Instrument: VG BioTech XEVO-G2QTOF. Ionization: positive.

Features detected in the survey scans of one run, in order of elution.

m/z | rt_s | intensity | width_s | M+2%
112.522 | 593 | 2.0e2 | 2 | -
297.240 | 593 | 1.8e2 | 2 | -
190.958 | 593 | 1.6e2 | 2 | -
153.128 | 593 | 1.3e2 | 2 | -
223.982 | 593 | 2.8e2 | 1 | -
284.917 | 593 | 1.2e2 | 3 | -
190.956 | 593 | 2.9e2 | 2 | -
283.266 | 594 | 1.8e2 | 1 | -
106.086 | 594 | 1.3e2 | 2 | -
256.912 | 594 | 1.6e2 | 5 | -
153.956 | 594 | 1.2e2 | 3 | -
158.965 | 594 | 2.0e2 | 2 | -
149.931 | 595 | 1.7e2 | 4 | -
99.511 | 595 | 1.3e2 | 1 | -
163.038 | 595 | 1.3e2 | 2 | -
284.910 | 595 | 2.5e2 | 6 | -
281.248 | 595 | 2.4e2 | 4 | -
279.228 | 595 | 2.1e2 | 2 | -
85.076 | 595 | 1.4e2 | 2 | -
188.959 | 595 | 2.7e2 | 2 | -
221.973 | 595 | 1.7e2 | 2 | -
79.023 | 595 | 1.3e2 | 5 | -
254.156 | 595 | 1.2e2 | 2 | -
147.930 | 596 | 1.7e2 | 2 | -
190.953 | 596 | 1.2e2 | 2 | -
160.982 | 596 | 1.7e2 | 2 | -
90.513 | 596 | 1.3e2 | 2 | -
158.960 | 596 | 1.8e2 | 2 | -
106.086 | 596 | 1.6e2 | 2 | -
153.126 | 596 | 1.6e2 | 5 | -
176.954 | 596 | 1.2e2 | 1 | -
161.980 | 596 | 1.2e2 | 1 | -
255.233 | 597 | 3.8e2 | 3 | -
142.988 | 597 | 2.2e2 | 1 | -
188.956 | 597 | 2.1e2 | 2 | -
156.990 | 597 | 2.1e2 | 4 | -
141.979 | 597 | 1.6e2 | 2 | -
147.933 | 597 | 2.1e2 | 2 | -
195.993 | 598 | 2.4e2 | 4 | -
256.920 | 598 | 1.1e2 | 4 | -
279.235 | 600 | 3.1e2 | 5 | -
99.512 | 600 | 1.2e2 | 3 | -
221.974 | 600 | 2.5e2 | 4 | -
158.961 | 600 | 2.2e2 | 2 | -
297.235 | 600 | 1.8e2 | 4 | -
149.930 | 600 | 1.7e2 | 2 | -
286.905 | 600 | 1.7e2 | 1 | -
153.956 | 600 | 1.2e2 | 4 | -
178.989 | 600 | 1.4e2 | 3 | -
91.505 | 601 | 3.4e2 | 2 | -
131.533 | 601 | 2.7e2 | 3 | -
190.956 | 601 | 2.3e2 | 6 | -
279.230 | 601 | 2.2e2 | 7 | -
158.986 | 601 | 1.3e2 | 3 | -
147.930 | 601 | 2.2e2 | 7 | -
163.040 | 601 | 1.5e2 | 2 | -
182.960 | 602 | 2.6e2 | 4 | -
142.986 | 602 | 1.3e2 | 2 | -
102.032 | 602 | 1.2e2 | 1 | -
195.997 | 602 | 2.2e2 | 1 | -
221.977 | 602 | 1.8e2 | 2 | -
115.963 | 602 | 1.5e2 | 2 | -
149.933 | 602 | 1.4e2 | 2 | -
165.980 | 602 | 1.3e2 | 7 | -
186.987 | 602 | 2.1e2 | 2 | -
283.268 | 602 | 1.9e2 | 3 | -
267.270 | 602 | 1.4e2 | 2 | -
153.136 | 602 | 1.3e2 | 2 | -
112.520 | 602 | 3.2e2 | 3 | -
256.914 | 603 | 1.1e2 | 2 | -
91.503 | 603 | 3.0e2 | 5 | -
85.076 | 603 | 1.7e2 | 3 | -
153.128 | 603 | 1.7e2 | 1 | -
283.262 | 603 | 3.2e2 | 6 | -
281.249 | 603 | 2.3e2 | 1 | -
110.019 | 604 | 2.2e2 | 6 | -
158.961 | 604 | 1.9e2 | 5 | -
188.959 | 604 | 2.8e2 | 8 | -
221.969 | 604 | 2.4e2 | 2 | -
188.981 | 604 | 1.3e2 | 2 | -
102.128 | 604 | 1.2e2 | 2 | -
140.996 | 605 | 3.8e2 | 8 | -
256.914 | 605 | 1.6e2 | 1 | -
297.239 | 605 | 1.1e2 | 3 | -
221.975 | 605 | 2.6e2 | 3 | -
149.931 | 605 | 2.0e2 | 4 | -
101.070 | 605 | 1.8e2 | 8 | -
114.017 | 605 | 1.5e2 | 9 | -
255.237 | 605 | 2.2e2 | 1 | -
284.262 | 605 | 1.2e2 | 8 | -
156.990 | 606 | 2.1e2 | 5 | -
185.993 | 606 | 1.2e2 | 2 | -
223.986 | 606 | 3.8e2 | 5 | -
171.148 | 606 | 1.9e2 | 4 | -
153.129 | 606 | 1.7e2 | 5 | -
176.093 | 606 | 1.2e2 | 2 | -
158.968 | 606 | 1.1e2 | 2 | -
205.081 | 607 | 1.6e2 | 2 | -
182.958 | 607 | 1.3e2 | 2 | -
99.511 | 607 | 1.2e2 | 5 | -
256.918 | 607 | 1.7e2 | 3 | -
153.139 | 607 | 1.3e2 | 4 | -
148.059 | 607 | 1.2e2 | 4 | -
115.964 | 608 | 1.7e2 | 5 | -
279.162 | 608 | 3.7e2 | 4 | -
150.026 | 608 | 1.9e2 | 4 | -
267.264 | 608 | 1.4e2 | 5 | -
147.933 | 610 | 2.4e2 | 5 | -
149.930 | 610 | 2.2e2 | 3 | -
205.087 | 610 | 1.8e2 | 6 | -
132.530 | 610 | 1.4e2 | 7 | -
284.911 | 610 | 2.8e2 | 12 | -
147.929 | 610 | 1.8e2 | 5 | -
354.410 | 610 | 1.3e2 | 3 | -
171.152 | 610 | 1.4e2 | 1 | -
109.521 | 611 | 1.8e2 | 3 | -
190.959 | 611 | 1.6e2 | 2 | -
221.971 | 611 | 2.8e2 | 1 | -
163.040 | 611 | 1.8e2 | 4 | -
153.136 | 611 | 1.2e2 | 2 | -
190.955 | 611 | 2.1e2 | 1 | -
101.071 | 611 | 1.9e2 | 3 | -
253.215 | 611 | 1.1e2 | 2 | -
91.503 | 612 | 2.9e2 | 3 | -
90.510 | 612 | 2.3e2 | 2 | -
195.992 | 612 | 1.8e2 | 1 | -
141.986 | 612 | 2.6e2 | 2 | -
160.983 | 612 | 1.7e2 | 5 | -
256.918 | 612 | 1.6e2 | 2 | -
149.935 | 612 | 1.2e2 | 3 | -
79.023 | 613 | 1.3e2 | 2 | -
148.006 | 613 | 1.7e2 | 2 | -
321.900 | 613 | 1.1e2 | 2 | -
221.974 | 613 | 3.3e2 | 2 | -
141.983 | 614 | 3.6e2 | 3 | -
141.000 | 614 | 2.7e2 | 1 | -
188.958 | 614 | 2.7e2 | 1 | -
190.958 | 614 | 3.1e2 | 2 | -
171.147 | 614 | 1.8e2 | 1 | -
85.075 | 614 | 1.8e2 | 8 | -
132.529 | 614 | 1.2e2 | 2 | -
354.407 | 614 | 1.2e2 | 5 | -
284.267 | 614 | 2.1e2 | 1 | -
129.512 | 614 | 1.8e2 | 3 | -
297.240 | 615 | 1.6e2 | 2 | -
185.986 | 615 | 1.2e2 | 3 | -
106.085 | 615 | 1.3e2 | 2 | -
223.995 | 615 | 1.5e2 | 2 | -
153.126 | 616 | 1.7e2 | 3 | -
281.253 | 616 | 1.1e2 | 1 | -
185.993 | 616 | 1.8e2 | 1 | -
284.914 | 616 | 1.8e2 | 3 | -
149.022 | 616 | 2.8e2 | 3 | -
176.090 | 616 | 1.2e2 | 1 | -
171.149 | 616 | 2.2e2 | 1 | -
284.273 | 617 | 1.8e2 | 1 | -
279.230 | 617 | 1.5e2 | 3 | -
129.516 | 617 | 1.1e2 | 2 | -
141.985 | 617 | 3.5e2 | 1 | -
182.962 | 617 | 3.1e2 | 2 | -
190.962 | 617 | 2.1e2 | 2 | -
148.060 | 617 | 1.5e2 | 3 | -
199.169 | 617 | 1.1e2 | 4 | -
178.990 | 617 | 2.2e2 | 2 | -
188.957 | 618 | 2.2e2 | 5 | -
227.205 | 618 | 1.3e2 | 3 | -
129.514 | 618 | 2.3e2 | 5 | -
163.038 | 618 | 2.0e2 | 4 | -
79.022 | 618 | 1.3e2 | 4 | -
284.259 | 618 | 1.1e2 | 3 | -
165.983 | 618 | 1.1e2 | 6 | -
156.989 | 620 | 3.4e2 | 3 | -
328.321 | 620 | 1.1e2 | 3 | -
140.997 | 620 | 3.9e2 | 4 | -
110.021 | 620 | 2.4e2 | 4 | -
182.966 | 620 | 1.8e2 | 3 | -
268.082 | 620 | 1.4e2 | 3 | -
99.513 | 620 | 1.2e2 | 3 | -
101.067 | 620 | 1.2e2 | 1 | -
147.927 | 621 | 2.4e2 | 2 | -
149.932 | 621 | 2.2e2 | 2 | -
160.983 | 621 | 1.4e2 | 3 | -
354.934 | 621 | 1.2e2 | 1 | -
221.970 | 621 | 2.3e2 | 6 | -
91.501 | 621 | 2.1e2 | 1 | -
281.244 | 621 | 1.5e2 | 3 | -
221.976 | 621 | 1.9e2 | 3 | -
339.157 | 621 | 1.6e2 | 1 | -
130.049 | 621 | 1.3e2 | 5 | -
112.521 | 622 | 2.2e2 | 2 | -
279.236 | 622 | 1.7e2 | 7 | -
101.073 | 622 | 1.6e2 | 1 | -
147.929 | 622 | 1.7e2 | 4 | -
256.916 | 622 | 1.7e2 | 2 | -
178.992 | 622 | 1.6e2 | 2 | -
131.536 | 622 | 2.2e2 | 2 | -
115.964 | 622 | 1.3e2 | 2 | -
187.126 | 622 | 1.1e2 | 1 | -
85.076 | 622 | 2.3e2 | 2 | -
158.986 | 622 | 1.4e2 | 2 | -
132.534 | 623 | 1.7e2 | 2 | -
171.147 | 623 | 1.7e2 | 3 | -
188.957 | 623 | 3.3e2 | 3 | -
255.232 | 623 | 2.0e2 | 4 | -
171.150 | 623 | 2.0e2 | 7 | -
160.987 | 623 | 1.2e2 | 1 | -
112.521 | 623 | 2.1e2 | 1 | -
100.509 | 623 | 1.3e2 | 2 | -
102.127 | 624 | 1.7e2 | 2 | -
678.478 | 624 | 1.2e2 | 2 | -
109.522 | 624 | 1.5e2 | 1 | -
140.989 | 624 | 1.5e2 | 2 | -
281.245 | 624 | 2.3e2 | 2 | -
163.036 | 624 | 1.6e2 | 2 | -
153.960 | 624 | 1.1e2 | 2 | -
224.992 | 625 | 1.7e2 | 4 | -
221.977 | 625 | 2.3e2 | 2 | -
590.425 | 625 | 1.3e2 | 3 | -
158.965 | 625 | 1.1e2 | 2 | -
144.983 | 625 | 1.6e2 | 2 | -
137.964 | 625 | 1.3e2 | 2 | -
153.127 | 625 | 1.6e2 | 2 | -
112.518 | 626 | 3.9e2 | 7 | -
113.015 | 626 | 3.3e2 | 4 | -
102.129 | 626 | 1.6e2 | 2 | -
132.529 | 626 | 1.5e2 | 1 | -
195.992 | 626 | 1.7e2 | 1 | -
255.235 | 626 | 1.6e2 | 2 | -
178.988 | 626 | 1.6e2 | 2 | -
256.919 | 626 | 1.3e2 | 4 | -
260.977 | 626 | 1.2e2 | 2 | -
114.017 | 626 | 1.2e2 | 2 | -
284.908 | 627 | 3.0e2 | 3 | -
228.236 | 627 | 1.5e2 | 2 | -
236.142 | 627 | 1.2e2 | 2 | -
256.233 | 627 | 1.2e2 | 1 | -
267.265 | 627 | 2.9e2 | 2 | -
221.972 | 627 | 2.6e2 | 1 | -
101.070 | 627 | 2.4e2 | 6 | -
255.231 | 627 | 2.3e2 | 2 | -
354.933 | 627 | 1.5e2 | 1 | -
158.962 | 627 | 1.2e2 | 6 | -
109.520 | 627 | 1.4e2 | 4 | -
284.919 | 628 | 2.4e2 | 2 | -
110.018 | 628 | 1.7e2 | 3 | -
190.957 | 628 | 3.8e2 | 8 | -
188.957 | 628 | 3.6e2 | 2 | -
156.988 | 628 | 1.4e2 | 5 | -
132.529 | 628 | 1.2e2 | 4 | -
279.231 | 628 | 2.9e2 | 3 | -
301.210 | 628 | 2.6e2 | 3 | -
171.152 | 628 | 1.8e2 | 3 | -
487.298 | 628 | 1.5e2 | 5 | -
99.513 | 628 | 1.1e2 | 1 | -
256.218 | 629 | 1.4e2 | 3 | -
182.964 | 630 | 3.1e2 | 7 | -
149.931 | 630 | 3.0e2 | 4 | -
439.187 | 630 | 2.7e2 | 3 | -
132.532 | 630 | 1.9e2 | 5 | -
110.022 | 630 | 1.8e2 | 7 | -
221.971 | 631 | 2.5e2 | 1 | -
158.989 | 631 | 1.8e2 | 3 | -
160.985 | 631 | 1.2e2 | 3 | -
178.989 | 631 | 1.6e2 | 4 | -
149.021 | 631 | 1.9e2 | 2 | -
301.215 | 632 | 2.7e2 | 2 | -
439.193 | 632 | 2.3e2 | 1 | -
114.016 | 632 | 2.0e2 | 1 | -
185.988 | 632 | 1.9e2 | 4 | -
190.961 | 632 | 1.9e2 | 1 | -
85.077 | 632 | 2.2e2 | 8 | -
171.145 | 632 | 1.1e2 | 2 | -
140.990 | 632 | 2.1e2 | 3 | -
188.953 | 633 | 1.6e2 | 2 | -
188.977 | 633 | 1.3e2 | 4 | -
147.930 | 633 | 2.2e2 | 4 | -
101.071 | 633 | 2.0e2 | 2 | -
255.231 | 633 | 1.7e2 | 1 | -
143.957 | 633 | 1.4e2 | 4 | -
174.957 | 633 | 1.3e2 | 4 | -
106.086 | 634 | 1.2e2 | 5 | -
140.996 | 634 | 3.0e2 | 2 | -
163.039 | 634 | 2.5e2 | 1 | -
267.268 | 634 | 2.6e2 | 2 | -
286.909 | 634 | 2.0e2 | 2 | -
149.022 | 634 | 2.3e2 | 2 | -
281.253 | 634 | 1.2e2 | 2 | -
195.995 | 635 | 1.6e2 | 2 | -
487.299 | 635 | 1.4e2 | 2 | -
178.990 | 635 | 1.6e2 | 3 | -
223.966 | 635 | 1.3e2 | 2 | -
99.512 | 635 | 1.2e2 | 4 | -
186.990 | 635 | 2.0e2 | 2 | -
101.071 | 636 | 2.5e2 | 1 | -
91.506 | 636 | 2.3e2 | 4 | -
90.510 | 636 | 2.1e2 | 2 | -
171.147 | 636 | 2.1e2 | 6 | -
79.021 | 636 | 1.2e2 | 6 | -
182.961 | 636 | 3.4e2 | 9 | -
149.931 | 636 | 2.2e2 | 3 | -
111.117 | 636 | 1.6e2 | 2 | -
158.984 | 636 | 1.4e2 | 2 | -
173.133 | 636 | 1.2e2 | 2 | -
487.288 | 636 | 1.2e2 | 3 | -
131.535 | 636 | 2.6e2 | 1 | -
221.974 | 636 | 1.9e2 | 3 | -
313.906 | 636 | 1.2e2 | 2 | -
106.088 | 636 | 1.1e2 | 2 | -
199.166 | 637 | 1.2e2 | 2 | -
279.158 | 637 | 1.2e2 | 2 | -
153.127 | 637 | 1.3e2 | 4 | -
281.247 | 637 | 1.5e2 | 1 | -
195.994 | 637 | 1.4e2 | 1 | -
130.510 | 637 | 1.3e2 | 1 | -
140.994 | 637 | 3.0e2 | 10 | -
131.533 | 637 | 2.9e2 | 9 | -
354.934 | 637 | 1.2e2 | 4 | -
286.906 | 637 | 1.2e2 | 2 | -
255.235 | 638 | 2.6e2 | 3 | -
265.253 | 638 | 1.6e2 | 2 | -
165.980 | 638 | 1.2e2 | 1 | -
301.215 | 638 | 1.4e2 | 6 | -
284.911 | 638 | 3.9e2 | 5 | -
132.534 | 638 | 1.4e2 | 4 | -
153.957 | 638 | 1.2e2 | 4 | -
487.302 | 638 | 1.2e2 | 3 | -
137.962 | 638 | 1.2e2 | 2 | -
156.993 | 639 | 2.2e2 | 3 | -
256.914 | 639 | 1.9e2 | 6 | -
90.509 | 639 | 3.2e2 | 3 | -
115.963 | 639 | 1.3e2 | 5 | -
110.022 | 641 | 3.1e2 | 4 | -
102.128 | 641 | 2.2e2 | 4 | -
160.981 | 641 | 1.7e2 | 5 | -
487.291 | 641 | 1.5e2 | 4 | -
255.211 | 641 | 2.0e2 | 3 | -
131.532 | 641 | 2.4e2 | 3 | -
132.529 | 641 | 1.6e2 | 4 | -
91.009 | 641 | 1.4e2 | 3 | -
165.984 | 641 | 1.2e2 | 7 | -
91.505 | 641 | 2.8e2 | 4 | -
101.068 | 641 | 2.0e2 | 5 | -
142.990 | 641 | 1.8e2 | 6 | -
178.988 | 641 | 1.2e2 | 2 | -
255.232 | 642 | 1.7e2 | 2 | -
281.248 | 642 | 1.4e2 | 3 | -
265.257 | 642 | 1.2e2 | 1 | -
188.956 | 642 | 2.7e2 | 3 | -
85.076 | 642 | 1.9e2 | 4 | -
114.015 | 642 | 1.7e2 | 1 | -
91.502 | 642 | 3.3e2 | 10 | -
284.914 | 642 | 3.0e2 | 2 | -
286.902 | 643 | 1.6e2 | 3 | -
190.962 | 643 | 1.4e2 | 1 | -
141.983 | 643 | 3.6e2 | 4 | -
279.230 | 643 | 1.7e2 | 2 | -
110.020 | 643 | 2.9e2 | 3 | -
156.989 | 643 | 2.6e2 | 4 | -
255.225 | 643 | 1.8e2 | 2 | -
114.017 | 643 | 1.2e2 | 5 | -
132.532 | 643 | 2.2e2 | 3 | -
160.984 | 643 | 1.5e2 | 2 | -
143.959 | 644 | 1.9e2 | 3 | -
99.510 | 644 | 1.5e2 | 1 | -
284.329 | 644 | 1.2e2 | 2 | -
256.921 | 644 | 1.5e2 | 2 | -
188.952 | 644 | 1.4e2 | 3 | -
112.519 | 644 | 3.9e2 | 6 | -
91.500 | 644 | 1.5e2 | 1 | -
255.236 | 645 | 2.2e2 | 3 | -
286.910 | 645 | 1.8e2 | 3 | -
221.973 | 645 | 1.4e2 | 3 | -
236.140 | 645 | 1.4e2 | 2 | -
131.532 | 645 | 3.8e2 | 2 | -
171.147 | 645 | 2.1e2 | 4 | -
130.158 | 646 | 1.4e2 | 3 | -
190.958 | 646 | 2.4e2 | 3 | -
265.252 | 646 | 1.5e2 | 2 | -
160.981 | 646 | 1.6e2 | 2 | -
282.284 | 646 | 1.2e2 | 2 | -
256.912 | 647 | 2.1e2 | 1 | -
149.022 | 647 | 1.8e2 | 2 | -
487.300 | 648 | 1.8e2 | 2 | -
297.239 | 648 | 1.5e2 | 2 | -
182.966 | 648 | 1.4e2 | 2 | -
228.233 | 648 | 1.6e2 | 2 | -
171.153 | 648 | 1.3e2 | 1 | -
281.243 | 648 | 2.5e2 | 1 | -
110.020 | 648 | 1.5e2 | 4 | -
571.362 | 649 | 1.3e2 | 4 | -
354.403 | 649 | 1.8e2 | 1 | -
184.989 | 649 | 2.0e2 | 8 | -
424.355 | 651 | 1.1e2 | 6 | -
301.220 | 651 | 1.9e2 | 4 | -
282.274 | 651 | 1.8e2 | 3 | -
452.399 | 651 | 1.8e2 | 3 | -
275.255 | 651 | 1.6e2 | 4 | -
424.363 | 651 | 1.5e2 | 3 | -
487.287 | 651 | 1.2e2 | 4 | -
408.368 | 652 | 3.0e2 | 3 | -
